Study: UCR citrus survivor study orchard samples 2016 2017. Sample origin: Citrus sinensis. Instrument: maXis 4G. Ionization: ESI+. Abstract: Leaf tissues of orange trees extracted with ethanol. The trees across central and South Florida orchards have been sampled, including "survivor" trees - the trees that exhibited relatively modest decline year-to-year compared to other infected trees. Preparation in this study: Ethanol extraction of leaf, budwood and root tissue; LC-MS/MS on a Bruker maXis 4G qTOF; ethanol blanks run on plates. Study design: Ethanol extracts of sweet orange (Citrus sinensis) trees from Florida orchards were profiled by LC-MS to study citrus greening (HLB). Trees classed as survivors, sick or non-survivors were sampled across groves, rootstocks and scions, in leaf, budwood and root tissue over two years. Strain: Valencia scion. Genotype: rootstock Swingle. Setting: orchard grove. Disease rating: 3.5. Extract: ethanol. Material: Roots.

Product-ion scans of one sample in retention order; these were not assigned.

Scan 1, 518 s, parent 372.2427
  [81.0692 62]
  [83.0849 89]
  [95.0857 57]
  [97.0987 48]
  [97.9895 41]
  [123.1130 79]
  [125.1384 57]
  [128.9819 72]
  [131.0849 80]
  [154.0777 57]
  [159.1139 49]
  [167.0671 44]
  [173.1250 41]
  [191.1077 46]
  [193.0595 44]
  [239.1298 43]
  [251.0871 43]
  [252.0285 57]
  [259.1170 46]
  [271.2139 46]
  [271.2490 46]
  [281.1433 43]
  [282.8874 46]
  [301.1901 59]
  [302.1606 64]
  [306.1760 57]
  [317.2474 90]
  [318.1784 46]
  [319.2521 44]
  [323.1928 75]
  [327.1560 72]
  [331.1966 44]
  [335.2594 100]
  [337.2121 98]
  [347.2312 98]
  [366.2369 44]

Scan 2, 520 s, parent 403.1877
  [80.9477 7]
  [93.0721 9]
  [116.9725 5]
  [183.0930 6]
  [189.1631 5]
  [196.9763 5]
  [224.9016 4]
  [229.0927 6]
  [230.9305 4]
  [235.9597 8]
  [245.0861 5]
  [265.1578 7]
  [273.0624 5]
  [275.0422 4]
  [279.1211 6]
  [293.1873 10]
  [299.9069 5]
  [301.0326 6]
  [302.1154 6]
  [306.1838 9]
  [311.0503 8]
  [315.1770 12]
  [333.0141 10]
  [335.1220 7]
  [336.1274 13]
  [337.2052 6]
  [339.1077 8]
  [341.1537 5]
  [345.2205 5]
  [349.0524 7]
  [356.0435 5]
  [359.8299 6]
  [361.1872 9]
  [378.9592 7]
  [392.3687 6]
  [403.1909 100]

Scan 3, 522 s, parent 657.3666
  [163.1499 12]
  [182.1396 8]
  [189.1645 9]
  [194.1048 9]
  [282.0779 9]
  [323.0717 8]
  [335.0875 7]
  [353.1264 8]
  [354.1183 8]
  [403.1919 19]
  [405.2265 8]
  [437.2330 11]
  [453.2261 8]
  [455.2447 16]
  [455.3519 7]
  [456.2674 10]
  [470.2979 7]
  [473.2542 12]
  [483.2395 9]
  [509.2960 16]
  [511.2860 7]
  [527.3047 8]
  [539.3156 15]
  [540.3073 7]
  [555.2976 11]
  [557.3126 10]
  [558.3322 8]
  [595.3895 34]
  [595.4286 17]
  [596.3943 24]
  [603.3109 11]
  [611.3650 46]
  [612.3757 13]
  [629.3605 8]
  [630.3902 16]
  [657.3674 100]

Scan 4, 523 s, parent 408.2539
  [81.0669 2]
  [86.0222 3]
  [121.0274 6]
  [122.0321 3]
  [122.1068 2]
  [135.1192 2]
  [147.0662 4]
  [152.0537 2]
  [152.0683 5]
  [164.0702 5]
  [173.0949 5]
  [180.0671 6]
  [187.0734 7]
  [188.0771 2]
  [188.1057 2]
  [189.0945 2]
  [191.1248 2]
  [191.8138 3]
  [193.0211 2]
  [200.0997 2]
  [222.0895 3]
  [229.1182 2]
  [230.1127 11]
  [231.1253 5]
  [232.9266 2]
  [246.1123 74]
  [247.1168 6]
  [307.8946 2]
  [319.1142 2]
  [330.0686 2]
  [351.9712 2]
  [360.1066 2]
  [379.2211 3]
  [390.1760 2]
  [403.6944 2]
  [408.2534 100]

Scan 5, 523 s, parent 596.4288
  [147.1195 4]
  [181.0880 34]
  [182.0943 5]
  [183.1041 4]
  [196.0836 4]
  [196.1118 71]
  [197.1187 6]
  [209.1186 11]
  [210.1247 7]
  [215.1416 6]
  [222.0927 4]
  [224.1065 17]
  [236.1485 4]
  [238.1602 19]
  [239.1633 4]
  [257.0828 12]
  [266.1555 54]
  [267.1513 5]
  [271.0985 10]
  [284.1631 38]
  [285.1678 5]
  [313.1447 45]
  [314.1405 10]
  [319.2462 9]
  [337.2570 7]
  [422.7785 4]
  [493.3264 10]
  [494.3312 5]
  [501.2561 15]
  [537.3953 22]
  [538.4038 6]
  [545.3109 4]
  [573.3093 6]
  [574.3312 7]
  [591.3522 4]
  [596.4276 100]

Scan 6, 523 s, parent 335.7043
  [83.0835 70]
  [105.0667 51]
  [109.0828 64]
  [117.9945 70]
  [119.0843 40]
  [123.1147 57]
  [124.1215 45]
  [125.9896 53]
  [137.0614 70]
  [159.0264 51]
  [161.0985 92]
  [171.1111 70]
  [177.0413 47]
  [179.0035 49]
  [181.0845 68]
  [184.1135 40]
  [184.1388 60]
  [187.1461 83]
  [193.0916 55]
  [213.0962 55]
  [215.0569 68]
  [216.1020 43]
  [223.0880 51]
  [237.0662 43]
  [239.1763 45]
  [261.0925 49]
  [262.8416 40]
  [279.1444 45]
  [283.1069 68]
  [291.0656 60]
  [303.1781 60]
  [315.7038 47]
  [320.1243 51]
  [324.6996 87]
  [327.1441 100]
  [333.2477 43]

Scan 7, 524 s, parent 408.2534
  [79.0548 2]
  [86.0246 3]
  [93.0676 4]
  [105.0362 2]
  [105.0717 2]
  [106.0717 4]
  [121.0282 8]
  [146.0948 2]
  [147.0665 8]
  [152.0673 8]
  [153.0761 2]
  [169.0592 2]
  [169.1004 2]
  [173.0923 3]
  [180.0630 11]
  [187.0743 17]
  [188.0766 3]
  [199.0789 2]
  [202.1237 2]
  [203.9694 2]
  [230.1185 11]
  [231.1225 2]
  [246.0606 2]
  [246.1125 68]
  [246.1443 4]
  [247.0883 2]
  [247.1156 18]
  [248.1137 2]
  [273.7421 2]
  [312.1779 2]
  [313.1477 5]
  [350.8736 2]
  [352.1770 2]
  [365.8416 2]
  [387.7015 4]
  [408.2525 100]

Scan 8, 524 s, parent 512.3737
  [83.0472 3]
  [119.0855 1]
  [162.1355 1]
  [163.1507 2]
  [183.1195 2]
  [191.1441 2]
  [196.1148 2]
  [197.1293 3]
  [199.1562 2]
  [200.1177 2]
  [210.1308 2]
  [227.1755 2]
  [245.1497 3]
  [266.1542 2]
  [295.2968 2]
  [299.0972 2]
  [306.1671 2]
  [337.2070 3]
  [337.2573 3]
  [357.2171 1]
  [362.8564 2]
  [379.2538 2]
  [381.2804 3]
  [417.1461 2]
  [430.2416 2]
  [432.9154 2]
  [435.3230 6]
  [436.3207 2]
  [442.0282 2]
  [453.3392 10]
  [454.3370 3]
  [458.2314 2]
  [463.5563 2]
  [494.3654 2]
  [510.1797 2]
  [512.3737 100]

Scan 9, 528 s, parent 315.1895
  [83.0207 12]
  [109.0635 12]
  [116.0029 24]
  [141.0208 13]
  [149.0581 39]
  [149.0939 14]
  [161.1485 13]
  [172.0463 13]
  [177.0436 26]
  [187.0219 14]
  [195.0511 19]
  [214.1299 12]
  [217.1577 15]
  [227.1781 13]
  [233.8823 15]
  [234.0813 13]
  [238.1397 12]
  [249.1037 12]
  [255.1417 16]
  [256.9437 12]
  [257.0779 65]
  [258.0766 12]
  [258.1549 12]
  [260.9014 13]
  [275.0762 17]
  [293.6761 86]
  [294.1234 14]
  [294.1765 35]
  [295.1681 14]
  [295.2388 13]
  [305.1857 33]
  [305.6708 23]
  [306.1830 83]
  [306.6831 17]
  [313.1423 100]
  [313.2655 16]

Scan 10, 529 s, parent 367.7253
  [93.0678 14]
  [119.0865 9]
  [137.1386 13]
  [141.0229 12]
  [143.0881 13]
  [147.1179 13]
  [159.0315 27]
  [159.1141 12]
  [177.0399 12]
  [195.0502 14]
  [218.0693 8]
  [237.1314 20]
  [246.1323 11]
  [249.1008 9]
  [255.0609 10]
  [255.1538 27]
  [258.1350 15]
  [261.0989 13]
  [264.1530 16]
  [267.1427 16]
  [271.1021 8]
  [273.1624 15]
  [282.1649 10]
  [291.1759 12]
  [297.1913 14]
  [306.1818 100]
  [306.6817 35]
  [315.1596 9]
  [315.1901 70]
  [315.6904 20]
  [317.6949 16]
  [324.1885 10]
  [324.6959 14]
  [335.7076 8]
  [351.2727 10]
  [361.1687 8]

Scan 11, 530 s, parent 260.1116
  [79.9324 11]
  [176.0676 10]
  [177.0529 12]
  [184.0189 14]
  [184.0669 14]
  [188.0730 14]
  [189.0558 28]
  [193.0498 16]
  [196.0817 12]
  [201.0541 23]
  [202.0269 10]
  [205.0493 39]
  [206.0950 9]
  [208.2302 9]
  [209.0641 14]
  [213.0631 12]
  [216.0699 14]
  [217.0511 27]
  [227.0728 45]
  [228.0891 66]
  [229.0484 100]
  [230.0513 14]
  [237.0981 48]
  [239.8075 10]
  [240.0992 12]
  [243.0656 10]
  [247.0774 11]
  [248.0892 9]
  [249.1109 24]
  [258.0819 13]
  [258.1144 14]

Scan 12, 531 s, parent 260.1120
  [153.0697 16]
  [177.0390 14]
  [184.8888 15]
  [189.0559 56]
  [197.0661 17]
  [199.0695 15]
  [200.0576 25]
  [201.0539 26]
  [202.0262 24]
  [202.0765 23]
  [207.0654 22]
  [213.0572 18]
  [214.0593 14]
  [214.0978 17]
  [215.0692 17]
  [217.0475 66]
  [218.0504 19]
  [219.0849 23]
  [226.2318 15]
  [227.0713 49]
  [228.0932 43]
  [229.0524 100]
  [230.0499 57]
  [231.0687 15]
  [232.0685 28]
  [233.1346 16]
  [237.0961 84]
  [241.0815 26]
  [243.0716 21]
  [244.0711 16]
  [248.0858 41]
  [249.1094 72]
  [253.9489 14]
  [258.1158 33]

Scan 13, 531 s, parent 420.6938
  [153.0953 2]
  [183.0408 2]
  [223.0762 2]
  [237.0966 2]
  [251.0977 2]
  [307.1222 2]
  [311.0829 1]
  [325.1412 3]
  [333.1497 3]
  [339.1559 2]
  [341.1124 2]
  [363.1977 3]
  [365.1285 2]
  [365.1471 2]
  [369.0790 2]
  [380.1465 3]
  [384.1540 2]
  [387.1068 2]
  [394.1608 3]
  [395.1588 2]
  [400.1836 20]
  [400.4209 2]
  [401.1819 2]
  [405.1419 2]
  [409.0922 4]
  [409.1859 100]
  [409.4019 2]
  [409.6862 55]
  [410.1877 13]
  [410.6906 3]
  [411.6870 2]
  [418.1882 18]
  [418.6920 7]
  [419.1208 2]
  [419.1572 5]
  [420.6963 5]

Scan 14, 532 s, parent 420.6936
  [81.0715 2]
  [207.0526 2]
  [220.0827 2]
  [239.1781 2]
  [253.0924 2]
  [294.0849 3]
  [295.0730 2]
  [307.1368 2]
  [309.1333 2]
  [312.8770 2]
  [325.1528 2]
  [335.2210 3]
  [342.0323 2]
  [352.1339 2]
  [356.0711 2]
  [363.1662 2]
  [370.6766 2]
  [375.1550 2]
  [381.2041 4]
  [385.1734 2]
  [400.1794 6]
  [400.4038 2]
  [400.6742 5]
  [400.9196 3]
  [401.1842 2]
  [404.1066 2]
  [409.1163 4]
  [409.1843 100]
  [409.6866 43]
  [410.1900 19]
  [411.1729 2]
  [418.1422 2]
  [418.1897 22]
  [418.6905 14]
  [419.1582 15]
  [420.6874 10]

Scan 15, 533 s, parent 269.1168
  [129.0702 13]
  [132.9778 9]
  [143.1017 9]
  [158.9602 15]
  [163.0733 10]
  [164.9594 9]
  [189.0494 15]
  [193.0857 16]
  [195.0323 12]
  [199.0283 9]
  [203.0553 14]
  [204.0670 10]
  [205.2396 12]
  [209.0648 27]
  [214.0670 15]
  [214.0957 13]
  [216.0788 17]
  [218.1107 15]
  [219.0862 10]
  [221.1491 19]
  [228.0918 100]
  [233.0584 12]
  [233.1665 22]
  [237.0971 84]
  [238.1033 20]
  [242.9229 16]
  [244.0098 9]
  [246.0931 12]
  [248.0332 9]
  [249.1059 33]
  [255.1037 20]
  [258.1135 33]
  [260.1138 82]
  [261.0569 11]
  [267.0441 10]

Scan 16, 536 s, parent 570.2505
  [133.0674 1]
  [146.0941 1]
  [164.0525 1]
  [242.0460 4]
  [255.0542 2]
  [256.0596 1]
  [257.0628 2]
  [258.0794 4]
  [268.0974 1]
  [269.0636 1]
  [272.0585 2]
  [283.0865 4]
  [284.0876 2]
  [286.0715 4]
  [308.0844 2]
  [310.1114 2]
  [312.0797 3]
  [322.1089 2]
  [324.1241 1]
  [325.9764 2]
  [326.1346 15]
  [327.1430 2]
  [345.2398 2]
  [352.1637 1]
  [354.1321 27]
  [355.1349 3]
  [356.1388 2]
  [389.1247 1]
  [397.1834 1]
  [457.0957 2]
  [472.1772 2]
  [502.1861 4]
  [503.1870 2]
  [567.2417 4]
  [568.2345 4]
  [570.2493 100]

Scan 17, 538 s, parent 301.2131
  [98.1034 7]
  [142.0770 5]
  [147.0332 3]
  [170.1021 6]
  [175.0386 22]
  [176.0385 5]
  [189.1547 5]
  [193.1977 5]
  [194.9052 9]
  [200.9867 6]
  [203.1133 8]
  [231.0968 13]
  [245.1285 3]
  [247.2407 4]
  [248.9376 3]
  [250.1565 6]
  [252.9467 5]
  [255.0854 6]
  [255.9352 8]
  [259.0971 6]
  [260.1146 7]
  [265.2552 6]
  [268.1595 5]
  [270.9182 6]
  [291.1584 3]
  [298.0732 5]
  [299.3146 4]
  [301.2088 100]

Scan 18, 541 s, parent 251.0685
  [119.0851 17]
  [179.0748 21]
  [181.0885 26]
  [191.0723 44]
  [192.1383 13]
  [193.0976 20]
  [194.0953 13]
  [195.1025 21]
  [198.9588 17]
  [206.1032 16]
  [208.0822 15]
  [208.9504 13]
  [209.1156 11]
  [209.1933 10]
  [210.0323 13]
  [212.9568 15]
  [218.0920 8]
  [218.9900 13]
  [219.1026 13]
  [220.1093 55]
  [227.9506 10]
  [230.0884 15]
  [234.1247 100]
  [235.1306 56]
  [236.1374 14]
  [237.1324 19]

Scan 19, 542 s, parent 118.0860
  [108.5169 8]
  [118.0867 100]

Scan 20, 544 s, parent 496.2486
  [118.0625 7]
  [184.1147 6]
  [193.0822 8]
  [201.0502 6]
  [203.0344 7]
  [204.0800 6]
  [215.0312 16]
  [215.0705 8]
  [250.1468 10]
  [251.1573 7]
  [252.1433 17]
  [252.1757 50]
  [253.1825 11]
  [255.0425 8]
  [257.0806 100]
  [258.0802 10]
  [265.0751 18]
  [267.0382 6]
  [269.0577 8]
  [311.1344 7]
  [313.1452 94]
  [314.1569 16]
  [325.3180 10]
  [336.8800 8]
  [363.0223 7]
  [384.1261 12]
  [401.8788 11]
  [415.0401 10]
  [420.9853 6]
  [423.2554 7]
  [436.1950 10]
  [438.1514 9]
  [449.8551 10]
  [453.1112 7]
  [463.8552 6]
  [480.8307 8]

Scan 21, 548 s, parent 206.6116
  [79.0544 7]
  [81.0687 4]
  [83.0446 3]
  [91.0556 4]
  [93.0686 6]
  [98.1036 5]
  [109.0664 4]
  [121.1021 4]
  [128.9843 10]
  [140.0892 5]
  [145.0980 5]
  [146.9952 5]
  [149.0567 3]
  [150.9616 4]
  [153.0889 4]
  [160.0182 6]
  [161.0114 5]
  [162.0025 5]
  [167.0131 3]
  [169.1098 4]
  [174.0985 4]
  [175.1528 3]
  [177.1308 4]
  [179.0199 3]
  [179.1468 3]
  [181.1029 4]
  [183.1039 8]
  [184.9645 4]
  [186.0995 17]
  [189.0060 3]
  [195.0717 3]
  [195.1044 60]
  [200.9425 4]
  [203.0609 4]
  [204.1087 100]
  [205.0411 6]

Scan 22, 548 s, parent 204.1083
  [81.0693 6]
  [102.9461 11]
  [107.0820 6]
  [110.9773 7]
  [116.9669 6]
  [119.0890 9]
  [129.0725 5]
  [133.0788 10]
  [138.0389 7]
  [139.9379 4]
  [146.9719 6]
  [155.0998 7]
  [159.0708 4]
  [161.0122 8]
  [161.1400 6]
  [163.9444 5]
  [164.0786 7]
  [165.0040 7]
  [169.0243 8]
  [172.0972 8]
  [177.0916 9]
  [179.9910 4]
  [186.0930 10]
  [189.0612 4]
  [189.1341 11]
  [193.0424 4]
  [194.2059 4]
  [195.0845 5]
  [195.1056 37]
  [195.1532 6]
  [204.1102 100]

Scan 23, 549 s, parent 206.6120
  [84.9611 14]
  [92.0602 4]
  [109.1022 5]
  [110.1007 4]
  [110.9733 13]
  [120.0142 4]
  [121.0626 5]
  [121.1004 11]
  [128.9850 6]
  [131.0071 6]
  [133.1006 4]
  [135.1177 4]
  [140.0850 4]
  [143.9989 8]
  [149.0831 4]
  [161.1083 5]
  [162.0044 8]
  [164.1012 8]
  [172.9670 4]
  [173.0182 5]
  [174.0992 5]
  [176.0786 4]
  [177.0867 6]
  [181.0902 6]
  [184.1166 5]
  [185.0453 4]
  [186.1024 4]
  [187.0196 4]
  [187.0812 4]
  [195.0623 6]
  [195.1026 48]
  [204.1076 100]
  [205.1086 4]

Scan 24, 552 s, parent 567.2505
  [193.0880 3]
  [208.1099 3]
  [213.1853 3]
  [218.1016 3]
  [220.1138 4]
  [232.0972 4]
  [232.1159 5]
  [233.1236 3]
  [234.1292 11]
  [235.1365 6]
  [236.1347 3]
  [244.0592 40]
  [245.0654 4]
  [248.1431 10]
  [250.1586 48]
  [251.1626 8]
  [258.0779 9]
  [272.0530 100]
  [273.0570 19]
  [274.0720 7]
  [275.0811 4]
  [298.1094 3]
  [324.0838 5]
  [327.8802 3]
  [338.1064 6]
  [352.3388 3]
  [428.8452 3]
  [440.1631 3]
  [504.3174 3]
  [521.0988 3]
  [521.2078 71]
  [522.2107 17]
  [522.7504 3]
  [523.2035 8]
  [565.2595 5]
  [567.2469 54]

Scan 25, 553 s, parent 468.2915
  [121.0290 4]
  [181.0856 6]
  [182.0910 8]
  [183.0474 11]
  [187.0732 8]
  [196.0280 5]
  [196.1072 6]
  [198.1307 5]
  [205.0821 6]
  [220.1113 13]
  [234.1286 10]
  [235.1336 34]
  [247.0617 7]
  [248.1439 6]
  [250.1581 100]
  [251.1556 20]
  [252.1785 7]
  [258.1337 5]
  [259.1037 5]
  [304.3381 5]
  [308.1701 5]
  [316.2088 12]
  [339.2734 4]
  [339.2955 5]
  [350.1380 4]
  [378.1910 5]
  [380.8926 8]
  [386.8358 5]
  [394.1758 5]
  [399.9235 5]
  [408.2514 9]
  [409.2578 10]
  [430.2222 5]
  [438.5149 4]
  [466.2727 90]
  [468.2874 20]

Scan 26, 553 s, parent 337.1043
  [137.1321 7]
  [155.1448 9]
  [163.0286 11]
  [167.0515 15]
  [177.0108 7]
  [183.0774 8]
  [209.1325 9]
  [221.0745 11]
  [229.0819 9]
  [237.2269 5]
  [259.9496 7]
  [260.0925 10]
  [275.1905 7]
  [277.9073 5]
  [290.8905 5]
  [291.1655 13]
  [292.0747 7]
  [293.1684 8]
  [293.9572 7]
  [296.9038 6]
  [303.0775 6]
  [308.9076 15]
  [309.1336 9]
  [309.9559 12]
  [311.1909 14]
  [312.1151 8]
  [312.8791 7]
  [320.8762 5]
  [329.1902 9]
  [337.1020 100]

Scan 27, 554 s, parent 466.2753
  [149.1278 5]
  [155.0733 4]
  [163.0752 6]
  [180.0797 6]
  [181.0896 9]
  [183.0422 9]
  [191.0921 6]
  [194.0950 5]
  [222.1225 6]
  [233.0797 6]
  [233.1124 8]
  [234.1259 18]
  [235.1345 12]
  [236.1440 6]
  [250.1585 100]
  [251.1368 5]
  [251.1635 16]
  [262.1620 5]
  [275.1632 5]
  [303.0414 6]
  [313.1588 6]
  [316.1385 6]
  [316.2058 13]
  [317.1994 4]
  [325.9223 5]
  [339.2812 11]
  [340.2876 12]
  [353.1455 5]
  [391.3474 5]
  [394.1849 15]
  [403.1981 5]
  [408.1956 8]
  [408.2282 8]
  [412.2331 5]
  [442.6873 4]
  [466.2772 88]

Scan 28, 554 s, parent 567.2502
  [105.0364 8]
  [181.0909 8]
  [196.1092 7]
  [204.0743 5]
  [208.1162 6]
  [220.0701 6]
  [226.0843 6]
  [229.0398 12]
  [231.0501 6]
  [233.1210 6]
  [234.1236 21]
  [244.0627 35]
  [245.0633 14]
  [249.1519 6]
  [250.1202 6]
  [250.1578 21]
  [272.0573 100]
  [274.0620 8]
  [288.0979 5]
  [295.2433 6]
  [297.8948 5]
  [307.1481 6]
  [313.2387 6]
  [337.1223 7]
  [451.1642 7]
  [461.3448 7]
  [479.1703 7]
  [486.4731 6]
  [520.0233 6]
  [521.2061 55]
  [522.2105 13]
  [524.9358 6]
  [525.6790 7]
  [529.2169 6]
  [548.8089 6]
  [567.2498 51]

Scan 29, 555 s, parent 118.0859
  [75.0450 9]
  [118.0844 100]

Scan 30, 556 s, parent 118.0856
  [90.5357 5]
  [118.0858 100]

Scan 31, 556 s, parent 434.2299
  [132.0490 12]
  [146.0594 40]
  [147.0654 9]
  [150.0569 18]
  [156.9753 13]
  [172.9957 7]
  [175.0570 8]
  [186.0571 19]
  [187.0770 9]
  [189.0522 8]
  [212.9184 8]
  [220.1116 8]
  [229.0452 7]
  [230.1042 7]
  [241.0464 7]
  [242.1179 19]
  [251.0555 7]
  [254.1326 15]
  [280.1032 9]
  [287.8906 11]
  [296.0004 8]
  [311.1983 10]
  [346.9963 9]
  [350.2049 12]
  [366.1662 45]
  [367.0486 8]
  [367.1764 18]
  [376.1327 8]
  [389.8270 8]
  [395.1496 8]
  [398.2011 12]
  [409.8086 12]
  [410.8479 10]
  [413.0697 8]
  [415.0983 8]
  [434.2256 100]

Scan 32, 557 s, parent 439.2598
  [189.0560 2]
  [213.0578 3]
  [255.0615 2]
  [257.0798 4]
  [266.0882 2]
  [271.0957 3]
  [280.1018 2]
  [281.0515 2]
  [288.0667 2]
  [312.0989 2]
  [313.1424 7]
  [332.1177 32]
  [332.3217 3]
  [332.3578 2]
  [333.1056 3]
  [334.1116 3]
  [335.1216 4]
  [341.1217 100]
  [341.3127 3]
  [341.3402 2]
  [341.8475 2]
  [342.1248 14]
  [350.1284 42]
  [351.1323 4]
  [353.1345 2]
  [357.0731 2]
  [366.0966 3]
  [366.1511 7]
  [366.6628 2]
  [369.1073 2]
  [375.1536 19]
  [375.6542 8]
  [384.1629 4]
  [387.1129 8]
  [388.1044 2]
  [403.1868 2]

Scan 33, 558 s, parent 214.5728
  [116.0599 8]
  [130.9625 9]
  [131.0430 9]
  [136.0343 8]
  [154.0698 7]
  [155.0370 9]
  [157.0183 13]
  [161.0373 19]
  [166.0791 8]
  [170.0408 10]
  [171.0525 14]
  [173.0928 11]
  [181.0651 12]
  [184.0789 14]
  [185.0549 16]
  [189.0685 13]
  [191.0350 16]
  [194.0542 18]
  [198.1586 9]
  [203.0662 58]
  [203.2392 10]
  [208.2528 8]
  [212.0697 100]
  [212.1907 7]

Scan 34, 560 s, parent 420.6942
  [257.0804 2]
  [265.0842 1]
  [271.0681 1]
  [271.0946 2]
  [297.1084 2]
  [309.0436 1]
  [312.0929 2]
  [313.1490 2]
  [319.0899 1]
  [326.1017 2]
  [332.1185 33]
  [332.2767 2]
  [332.3492 2]
  [332.8243 2]
  [333.1229 2]
  [334.1076 1]
  [335.1059 3]
  [341.1236 100]
  [341.1914 1]
  [341.3459 2]
  [342.1262 9]
  [343.1240 4]
  [350.1289 37]
  [351.1311 3]
  [353.1312 2]
  [359.1320 2]
  [366.1381 1]
  [369.1018 3]
  [375.1583 1]
  [375.6552 4]
  [384.1560 2]
  [386.6618 1]
  [387.1152 5]
  [405.1284 1]
  [419.1653 5]

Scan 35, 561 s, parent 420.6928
  [183.0809 3]
  [187.0781 3]
  [227.0767 3]
  [231.0786 3]
  [265.0781 5]
  [295.0993 3]
  [313.1439 3]
  [314.1468 3]
  [320.0785 3]
  [321.0974 3]
  [326.1126 3]
  [326.2687 3]
  [332.1197 32]
  [332.3356 9]
  [333.3349 3]
  [335.0991 4]
  [337.6988 3]
  [341.1229 100]
  [341.3119 4]
  [341.3547 4]
  [342.1281 9]
  [348.1079 3]
  [348.8125 3]
  [350.1284 42]
  [351.1273 6]
  [352.0964 3]
  [353.2635 3]
  [359.1306 9]
  [362.1368 3]
  [363.0663 3]
  [364.1371 3]
  [375.1167 4]
  [375.1495 7]
  [375.6569 5]
  [387.1223 3]
  [419.1648 14]

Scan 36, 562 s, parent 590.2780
  [147.0330 20]
  [221.0913 21]
  [266.1478 24]
  [273.1269 21]
  [306.8653 21]
  [310.1017 33]
  [313.2625 19]
  [318.1824 21]
  [328.7660 23]
  [331.2169 19]
  [332.1179 31]
  [338.1044 63]
  [340.1154 24]
  [341.0742 22]
  [341.1217 100]
  [341.8172 31]
  [350.1322 25]
  [351.0844 24]
  [357.1102 19]
  [359.1306 33]
  [389.1260 21]
  [411.0993 21]
  [411.3596 60]
  [415.0739 24]
  [424.2668 23]
  [480.6783 30]
  [488.1827 74]
  [488.6775 30]
  [489.3286 28]
  [490.0512 28]
  [498.7291 26]
  [522.2122 49]
  [522.7232 42]
  [556.2485 50]
  [557.6805 28]
  [570.6863 22]

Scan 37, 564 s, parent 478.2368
  [101.0709 9]
  [181.0865 27]
  [193.0887 6]
  [194.0905 12]
  [196.1099 26]
  [206.0970 10]
  [213.1698 6]
  [219.1065 6]
  [220.1092 12]
  [223.1478 6]
  [234.1230 10]
  [235.1250 6]
  [237.1428 7]
  [238.1511 7]
  [244.0898 6]
  [250.1053 8]
  [250.1567 100]
  [251.0449 20]
  [251.1600 22]
  [252.1729 82]
  [253.1812 14]
  [254.9140 6]
  [294.2222 6]
  [316.1481 6]
  [316.8772 12]
  [327.2867 6]
  [353.2995 10]
  [363.1762 8]
  [364.1648 6]
  [381.6884 8]
  [390.1180 6]
  [412.0820 6]
  [420.1697 7]
  [422.1764 6]
  [424.1915 24]
  [425.1927 11]

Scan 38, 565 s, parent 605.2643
  [143.0677 2]
  [196.1052 3]
  [228.0649 3]
  [235.1317 3]
  [250.1610 6]
  [253.1142 2]
  [253.8503 2]
  [267.1035 3]
  [280.0551 4]
  [280.0961 3]
  [292.0636 3]
  [292.0971 2]
  [296.1006 3]
  [299.0753 3]
  [310.0696 5]
  [310.1035 19]
  [311.1256 3]
  [324.1266 3]
  [325.0919 4]
  [337.0861 4]
  [338.1031 56]
  [339.1090 10]
  [340.1173 13]
  [350.0962 4]
  [350.8982 3]
  [373.0967 3]
  [390.1379 3]
  [408.1550 3]
  [410.3984 2]
  [424.8285 2]
  [514.1406 3]
  [537.1282 3]
  [557.2098 6]
  [587.2564 28]
  [588.2575 18]
  [605.2664 100]

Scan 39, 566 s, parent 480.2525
  [100.1085 10]
  [161.0744 10]
  [180.0788 25]
  [181.0908 12]
  [182.0904 12]
  [191.1799 13]
  [192.0731 9]
  [195.1058 14]
  [196.1118 32]
  [214.0619 10]
  [218.0550 10]
  [219.0883 11]
  [244.0100 10]
  [250.1378 13]
  [250.1572 9]
  [251.0548 11]
  [252.0798 11]
  [252.1735 100]
  [253.1757 11]
  [254.1887 10]
  [269.0854 11]
  [274.2484 11]
  [305.7098 11]
  [344.8568 10]
  [353.3069 27]
  [363.1140 9]
  [394.1445 9]
  [424.1830 17]
  [425.2086 11]
  [427.0294 9]
  [441.1117 12]
  [465.1414 10]
  [467.1488 10]
  [468.1715 12]
  [469.1360 11]
  [480.2477 20]

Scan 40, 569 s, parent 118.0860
  [76.9297 4]
  [118.0862 100]
